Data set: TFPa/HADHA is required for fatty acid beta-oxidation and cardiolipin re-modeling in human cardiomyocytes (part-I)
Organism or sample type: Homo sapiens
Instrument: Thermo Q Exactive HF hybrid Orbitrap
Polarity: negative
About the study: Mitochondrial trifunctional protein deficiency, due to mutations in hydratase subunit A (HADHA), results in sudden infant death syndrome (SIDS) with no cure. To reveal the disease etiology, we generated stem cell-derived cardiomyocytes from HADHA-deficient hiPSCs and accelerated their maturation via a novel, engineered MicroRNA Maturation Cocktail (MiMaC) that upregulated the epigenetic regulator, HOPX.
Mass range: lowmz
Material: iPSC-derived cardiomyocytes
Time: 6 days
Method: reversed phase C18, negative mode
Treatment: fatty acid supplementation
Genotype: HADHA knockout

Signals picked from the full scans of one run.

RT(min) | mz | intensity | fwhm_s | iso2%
3.66 | 212.016 | 6.8e5 | 7 | -
3.66 | 239.059 | 5.1e5 | 2 | -
3.67 | 212.056 | 2.6e5 | 10 | -
3.67 | 855.504 | 2.0e5 | 5 | -
3.67 | 462.258 | 1.3e5 | 4 | -
3.68 | 146.965 | 8.5e5 | 2 | -
3.68 | 212.019 | 8.1e5 | 10 | -
3.68 | 459.348 | 3.4e5 | 2 | -
3.68 | 212.928 | 1.8e5 | 2 | -
3.68 | 188.971 | 1.3e5 | 4 | -
3.68 | 208.351 | 1.5e5 | 17 | -
3.69 | 116.927 | 9.6e5 | 3 | -
3.69 | 1167.702 | 2.0e5 | 2 | -
3.70 | 117.927 | 1.4e5 | 12 | -
3.70 | 215.897 | 1.4e5 | 6 | -
3.71 | 120.056 | 4.7e5 | 35 | -
3.72 | 743.488 | 6.2e5 | 3 | -
3.72 | 112.984 | 3.4e5 | 15 | -
3.72 | 116.971 | 1.3e5 | 6 | -
3.72 | 212.090 | 4.5e5 | 82 | -
3.74 | 115.919 | 9.8e5 | 2 | -
3.74 | 881.521 | 7.7e5 | 4 | 18
3.74 | 831.504 | 2.4e5 | 3 | -
3.74 | 1059.315 | 1.9e5 | 2 | -
3.75 | 959.353 | 7.1e5 | 2 | 26
3.75 | 212.021 | 4.6e5 | 3 | -
3.75 | 962.326 | 4.2e5 | 2 | -
3.75 | 945.337 | 3.3e5 | 2 | 20
3.75 | 845.535 | 2.4e5 | 2 | -
3.75 | 935.309 | 1.9e5 | 2 | 40
3.75 | 135.035 | 1.7e5 | 12 | -
3.75 | 243.953 | 1.6e5 | 7 | -
3.75 | 215.900 | 1.2e5 | 5 | -
3.75 | 139.006 | 3.0e5 | 4 | -
3.75 | 877.522 | 2.3e5 | 3 | -
3.78 | 211.228 | 2.4e5 | 2 | -
3.78 | 212.926 | 2.3e5 | 3 | -
3.78 | 857.520 | 4.2e5 | 3 | -
3.78 | 716.432 | 1.8e5 | 2 | -
3.78 | 901.523 | 1.7e5 | 4 | -
3.78 | 220.020 | 1.4e5 | 9 | -
3.78 | 675.391 | 1.3e5 | 11 | -
3.78 | 619.443 | 1.3e5 | 2 | -
3.79 | 719.488 | 4.4e5 | 4 | 10
3.79 | 425.307 | 2.1e5 | 2 | -
3.79 | 116.920 | 1.4e5 | 12 | -
3.81 | 212.017 | 7.8e5 | 5 | -
3.81 | 215.899 | 1.5e5 | 12 | -
3.81 | 825.515 | 1.4e5 | 2 | -
3.82 | 146.965 | 9.7e5 | 7 | -
3.82 | 101.933 | 5.8e5 | 28 | -
3.82 | 845.535 | 3.6e5 | 4 | -
3.82 | 119.946 | 2.5e5 | 12 | -
3.82 | 743.488 | 1.4e5 | 4 | -
3.82 | 789.530 | 1.3e5 | 3 | -
3.83 | 116.927 | 1.0e6 | 6 | -
3.84 | 363.327 | 2.8e5 | 3 | -
3.84 | 102.931 | 1.5e5 | 14 | -
3.85 | 827.507 | 3.8e5 | 4 | -
3.85 | 803.462 | 1.6e5 | 3 | -
3.86 | 212.130 | 8.3e5 | 11 | -
3.86 | 212.926 | 1.8e5 | 4 | -
3.86 | 211.228 | 1.7e5 | 4 | -
3.86 | 863.507 | 1.3e5 | 4 | -
3.86 | 813.492 | 1.3e5 | 3 | -
3.87 | 525.380 | 8.3e5 | 2 | -
3.87 | 539.396 | 7.6e5 | 3 | -
3.87 | 877.522 | 5.2e5 | 3 | 15
3.87 | 851.531 | 3.2e5 | 2 | -
3.87 | 853.478 | 2.1e5 | 3 | -
3.87 | 198.880 | 1.7e5 | 2 | -
3.87 | 515.351 | 1.3e5 | 2 | -
3.87 | 895.446 | 1.2e5 | 3 | -
3.88 | 122.035 | 2.4e5 | 44 | -
3.89 | 903.539 | 1.2e5 | 4 | -
3.89 | 769.504 | 9.6e5 | 3 | -
3.89 | 881.521 | 2.0e5 | 3 | -
3.89 | 857.519 | 1.8e5 | 3 | -
3.90 | 136.891 | 4.1e5 | 6 | -
3.90 | 135.894 | 2.0e5 | 2 | -
3.91 | 829.478 | 2.4e5 | 4 | -
3.91 | 212.093 | 2.2e5 | 3 | -
3.91 | 303.233 | 1.4e5 | 4 | -
3.91 | 253.217 | 1.4e5 | 5 | -
3.92 | 853.522 | 9.8e5 | 4 | -
3.92 | 192.880 | 5.7e5 | 3 | -
3.92 | 839.506 | 3.5e5 | 4 | 13
3.92 | 192.885 | 3.2e5 | 3 | -
3.92 | 193.130 | 2.6e5 | 3 | -
3.92 | 771.126 | 1.7e5 | 3 | -
3.92 | 193.136 | 1.5e5 | 4 | -
3.92 | 442.398 | 3.4e5 | 3 | -
3.92 | 121.028 | 1.3e5 | 5 | -
3.93 | 212.097 | 1.6e5 | 11 | -
3.94 | 437.400 | 2.2e5 | 4 | -
3.94 | 135.035 | 1.7e5 | 10 | -
3.94 | 855.528 | 1.6e5 | 4 | -
3.95 | 907.536 | 2.1e5 | 3 | -
3.95 | 694.505 | 1.8e5 | 3 | -
3.95 | 856.496 | 1.8e5 | 2 | -
3.95 | 537.380 | 5.5e5 | 3 | -
3.95 | 523.364 | 3.6e5 | 3 | -
3.96 | 146.965 | 2.6e5 | 2 | -
3.96 | 809.538 | 2.2e5 | 2 | -
3.96 | 211.228 | 2.1e5 | 3 | -
3.96 | 212.925 | 2.1e5 | 4 | -
3.96 | 369.241 | 1.7e5 | 5 | -
3.96 | 208.352 | 1.6e5 | 21 | -
3.96 | 171.067 | 1.5e5 | 4 | -
3.96 | 445.354 | 1.4e5 | 11 | -
3.97 | 807.504 | 6.9e5 | 4 | -
3.97 | 459.327 | 2.4e5 | 4 | -
3.97 | 763.514 | 1.3e5 | 3 | -
3.98 | 114.935 | 2.6e5 | 3 | -
3.98 | 214.380 | 1.8e5 | 3 | -
3.99 | 939.523 | 6.6e5 | 4 | 20
3.99 | 212.059 | 4.2e5 | 38 | -
3.99 | 590.420 | 3.8e5 | 3 | -
3.99 | 212.093 | 3.5e5 | 6 | -
3.99 | 925.508 | 2.8e5 | 3 | -
3.99 | 957.444 | 1.8e5 | 3 | -
4.00 | 693.472 | 2.7e5 | 4 | -
4.00 | 915.478 | 2.1e5 | 3 | -
4.00 | 847.551 | 1.6e5 | 4 | -
4.01 | 212.065 | 8.4e5 | 54 | -
4.01 | 116.024 | 2.5e5 | 59 | -
4.01 | 158.938 | 1.5e5 | 7 | -
4.01 | 137.035 | 1.2e5 | 3 | -
4.02 | 114.935 | 2.6e5 | 4 | -
4.03 | 139.006 | 4.6e5 | 23 | -
4.03 | 951.523 | 3.0e5 | 4 | -
4.03 | 508.350 | 1.9e5 | 6 | -
4.03 | 298.130 | 1.9e5 | 6 | -
4.03 | 122.968 | 1.7e5 | 4 | -
4.03 | 345.138 | 1.6e5 | 6 | -
4.03 | 658.400 | 1.3e5 | 5 | -
4.03 | 389.291 | 1.2e5 | 3 | -
4.04 | 965.539 | 7.4e5 | 4 | -
4.04 | 782.499 | 4.8e5 | 5 | -
4.04 | 983.461 | 4.6e5 | 3 | 33
4.04 | 220.884 | 3.1e5 | 4 | -
4.04 | 898.464 | 2.9e5 | 3 | -
4.04 | 592.435 | 2.6e5 | 3 | -
4.04 | 915.523 | 1.8e5 | 4 | -
4.04 | 220.891 | 1.7e5 | 4 | -
4.04 | 523.401 | 1.6e5 | 3 | -
4.04 | 221.135 | 1.4e5 | 4 | -
4.04 | 465.328 | 1.3e5 | 4 | -
4.04 | 325.311 | 1.9e5 | 4 | -
4.04 | 131.035 | 1.3e5 | 3 | -
4.05 | 897.460 | 3.0e5 | 4 | -
4.06 | 212.129 | 7.2e5 | 4 | -
4.06 | 733.551 | 6.2e5 | 3 | -
4.07 | 212.019 | 8.4e5 | 10 | -
4.07 | 313.078 | 3.3e5 | 2 | -
4.07 | 719.535 | 1.6e5 | 3 | -
4.07 | 941.493 | 1.6e5 | 5 | -
4.07 | 166.040 | 1.2e5 | 2 | -
4.08 | 134.894 | 9.3e5 | 3 | -
4.08 | 223.028 | 4.8e5 | 3 | -
4.08 | 803.198 | 3.1e5 | 3 | 57
4.08 | 240.059 | 2.4e5 | 2 | -
4.08 | 114.935 | 2.3e5 | 8 | -
4.08 | 116.920 | 1.6e5 | 2 | -
4.08 | 758.499 | 9.4e5 | 5 | -
4.08 | 909.551 | 7.3e5 | 5 | 23
4.08 | 808.515 | 6.8e5 | 5 | 17
4.08 | 241.056 | 1.9e5 | 2 | -
4.09 | 780.481 | 1.4e5 | 4 | -
4.10 | 719.488 | 3.1e5 | 5 | -
4.10 | 198.059 | 1.8e5 | 17 | -
4.11 | 721.504 | 3.9e5 | 4 | -
4.11 | 941.539 | 3.3e5 | 4 | -
4.11 | 212.131 | 8.3e5 | 13 | -
4.11 | 116.927 | 7.2e5 | 25 | -
4.11 | 847.551 | 1.8e5 | 4 | -
4.12 | 769.503 | 6.0e5 | 3 | -
4.13 | 120.056 | 4.3e5 | 20 | -
4.13 | 368.247 | 2.5e5 | 9 | -
4.13 | 722.505 | 2.1e5 | 6 | -
4.13 | 481.331 | 1.9e5 | 5 | 19
4.13 | 188.971 | 1.4e5 | 8 | -
4.14 | 759.567 | 9.1e5 | 3 | 11
4.14 | 795.519 | 2.5e5 | 4 | -
4.14 | 123.055 | 1.5e5 | 5 | -
4.15 | 745.551 | 3.4e5 | 3 | -
4.16 | 784.515 | 6.7e5 | 4 | -
4.16 | 736.515 | 3.9e5 | 3 | -
4.16 | 393.285 | 2.5e5 | 15 | -
4.16 | 796.522 | 1.3e5 | 4 | -
4.17 | 258.252 | 1.4e5 | 6 | -
4.17 | 286.112 | 1.4e5 | 9 | -
4.17 | 433.336 | 6.5e5 | 4 | -
4.17 | 331.268 | 2.9e5 | 8 | -
4.17 | 202.987 | 2.8e5 | 10 | -
4.17 | 657.204 | 2.7e5 | 3 | -
4.17 | 199.170 | 2.3e5 | 4 | -
4.17 | 417.322 | 1.7e5 | 7 | -
4.17 | 359.153 | 1.6e5 | 6 | -
4.17 | 186.880 | 1.4e5 | 3 | -
